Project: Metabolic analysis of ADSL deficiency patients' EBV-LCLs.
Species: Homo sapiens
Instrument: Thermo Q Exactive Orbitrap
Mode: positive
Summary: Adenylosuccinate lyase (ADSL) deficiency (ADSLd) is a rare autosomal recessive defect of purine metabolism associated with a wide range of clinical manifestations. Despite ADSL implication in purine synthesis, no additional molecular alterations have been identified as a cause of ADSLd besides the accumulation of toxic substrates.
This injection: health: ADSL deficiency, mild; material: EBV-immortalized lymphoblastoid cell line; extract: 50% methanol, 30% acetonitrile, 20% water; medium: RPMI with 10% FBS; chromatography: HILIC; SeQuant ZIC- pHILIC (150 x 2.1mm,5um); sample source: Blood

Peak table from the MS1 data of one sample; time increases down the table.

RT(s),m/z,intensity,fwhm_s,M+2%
656,195.032,1.6e5,8,-
656,198.112,1.4e5,19,-
656,202.922,1.2e5,5,-
656,226.069,1.1e5,10,-
656,358.050,8.6e4,11,-
656,380.337,8.6e4,15,-
656,218.110,8.4e4,16,-
656,155.118,8.0e4,11,-
656,228.084,7.7e4,10,-
656,104.067,7.4e4,5,-
657,88.076,8.7e5,5,-
657,239.983,1.8e5,8,-
657,332.999,1.5e5,23,-
657,103.087,1.4e5,31,-
657,105.954,1.2e5,31,-
657,174.113,1.1e5,19,-
657,169.097,1.0e5,19,-
657,137.984,9.6e4,18,-
657,237.911,9.4e4,14,-
657,172.133,9.3e4,36,-
657,280.165,9.0e4,14,-
657,217.118,8.9e4,15,-
657,144.927,8.4e4,8,-
657,290.161,8.3e4,20,-
657,178.108,7.9e4,9,-
657,209.154,7.6e4,13,-
657,235.076,7.5e4,11,-
658,199.991,4.2e5,10,-
658,236.149,1.1e5,10,-
658,160.181,1.1e5,15,-
658,237.170,1.1e5,14,-
658,158.097,9.3e4,15,-
658,72.081,8.5e4,9,-
658,224.186,7.8e4,8,-
660,219.097,1.9e5,6,-
660,144.066,1.9e5,10,-
660,333.177,1.4e5,6,-
660,170.118,1.3e5,19,-
660,212.130,1.3e5,9,-
660,461.139,1.2e5,8,-
660,225.123,1.1e5,13,-
660,151.032,1.0e5,19,-
660,430.071,9.6e4,15,-
660,198.185,7.9e4,10,-
661,198.085,4.9e5,8,-
661,333.028,4.4e5,8,-
661,355.010,2.1e5,6,-
661,383.217,1.7e5,19,-
661,113.071,1.3e5,13,-
661,74.024,1.1e5,6,-
662,162.076,4.3e5,9,-
662,116.034,2.8e5,9,-
663,88.039,5.6e5,10,-
663,361.075,5.4e5,10,-
663,184.044,2.3e5,6,-
663,157.061,2.0e5,9,-
663,107.070,1.8e5,23,-
665,473.138,4.5e5,12,-
665,531.136,3.4e5,12,-
665,130.159,2.3e5,33,-
665,513.140,1.1e5,9,-
665,176.055,1.0e5,6,-
666,184.117,4.5e5,7,-
666,339.108,3.8e5,9,-
667,263.049,5.8e5,15,-
667,449.088,4.6e5,11,-
667,71.072,1.3e5,15,-
667,166.087,1.2e5,7,-
668,495.120,7.3e5,15,-
668,297.588,6.6e5,6,-
668,377.151,4.7e5,5,-
668,550.205,4.3e5,5,-
668,183.468,3.3e5,5,-
668,86.095,2.4e5,14,-
668,184.681,2.3e5,9,-
668,80.973,2.2e5,6,-
668,336.577,1.3e5,11,-
668,428.179,1.1e5,9,-
668,91.980,1.0e5,13,-
670,222.029,7.7e5,14,-
670,311.599,4.8e5,9,-
670,403.132,4.0e5,7,-
670,247.082,3.3e5,7,-
670,119.118,2.9e5,10,-
670,86.095,1.7e5,12,-
670,242.126,1.4e5,12,-
670,104.072,1.3e5,7,-
670,491.157,1.0e5,7,-
671,228.037,8.7e5,19,-
671,184.002,8.5e5,16,-
671,95.060,4.9e5,106,-
671,166.026,4.6e5,14,-
671,270.148,4.4e5,15,-
671,308.579,4.1e5,7,-
671,399.132,3.1e5,7,-
671,171.117,1.3e5,9,-
671,469.071,1.2e5,13,-
672,120.102,8.4e5,5,-
672,184.032,5.5e5,15,-
672,140.011,5.2e5,16,-
672,325.610,4.6e5,9,-
672,102.091,4.0e5,9,-
672,127.087,3.9e5,6,-
672,433.116,3.9e5,6,-
672,496.122,8.9e4,7,-
673,411.103,3.7e5,7,-
673,340.028,2.5e5,18,-
673,334.002,2.5e5,19,-
674,184.139,8.4e5,14,-
674,656.253,6.2e5,13,-
674,184.146,5.6e5,16,-
674,184.092,4.7e5,10,-
674,419.138,3.1e5,5,-
674,427.154,2.6e5,11,-
674,461.139,2.5e5,10,-
674,183.869,2.1e5,15,-
676,268.030,3.9e5,19,-
676,360.150,2.4e5,13,-
676,452.394,1.8e5,18,-
676,186.053,1.5e5,10,-
676,133.061,1.2e5,5,-
676,124.089,8.6e4,10,-
677,339.621,3.8e5,10,-
677,236.081,2.1e5,10,-
678,576.193,3.8e5,11,-
680,365.105,2.9e5,13,-
680,333.169,1.4e5,20,-
680,123.092,1.2e5,35,-
680,382.200,1.1e5,19,-
680,215.103,1.1e5,40,-
680,220.182,9.5e4,14,-
681,192.032,8.0e5,13,-
681,129.102,6.4e5,68,-
681,336.140,1.8e5,9,-
681,154.086,1.4e5,11,-
681,139.050,1.4e5,8,-
681,212.078,1.4e5,10,-
681,232.040,1.2e5,16,-
681,228.269,1.1e5,42,-
681,526.431,1.1e5,124,-
681,98.060,9.2e4,8,-
682,212.103,2.5e5,15,-
682,212.064,2.4e5,10,-
682,212.128,2.2e5,13,-
682,146.027,1.9e5,13,-
682,212.179,1.4e5,10,-
682,242.158,1.0e5,4,-
682,191.093,9.7e4,13,-
683,146.165,5.2e5,43,-
683,146.092,1.7e5,44,-
683,496.421,9.8e4,43,-
683,172.110,9.8e4,5,-
683,212.033,8.5e4,14,-
683,95.024,7.8e4,114,-
683,173.117,7.3e4,10,-
685,231.098,6.6e5,10,-
685,234.918,3.3e5,20,-
685,191.128,1.1e5,260,-
686,110.071,1.5e5,48,-
686,237.170,9.7e4,14,-
686,352.055,8.9e4,20,-
687,276.119,6.2e5,10,-
687,225.135,2.1e5,81,-
687,198.124,1.4e5,45,-
687,212.124,1.2e5,10,-
687,162.929,8.6e4,18,-
688,255.064,1.3e5,9,-
688,408.368,1.1e5,166,-
688,274.910,1.1e5,18,-
688,212.112,1.0e5,6,-
688,256.059,9.4e4,20,-
688,380.337,9.1e4,15,-
688,136.950,8.2e4,11,-
688,140.021,7.8e4,40,-
688,112.039,7.8e4,9,-
688,306.181,7.4e4,33,-
690,393.286,2.8e5,15,-
690,145.097,2.6e5,350,-
690,127.087,2.0e5,388,-
690,249.134,1.8e5,154,-
690,354.285,9.7e4,49,-
690,184.980,9.5e4,8,-
690,224.972,8.7e4,5,-
691,158.173,9.6e4,47,-
691,318.900,9.4e4,11,-
691,296.918,8.8e4,14,-
691,125.084,8.4e4,30,-
691,225.148,7.9e4,18,-
691,262.144,7.2e4,14,-
692,325.043,3.9e5,11,-
692,105.042,3.8e5,45,-
692,560.079,2.1e5,11,-
692,106.086,1.8e5,79,-
692,309.138,1.5e5,15,-
692,141.051,8.6e4,52,-
692,369.007,8.1e4,8,-
693,112.051,2.0e5,48,-
693,332.185,2.0e5,401,-
693,139.050,1.4e5,10,-
693,203.956,1.3e5,18,-
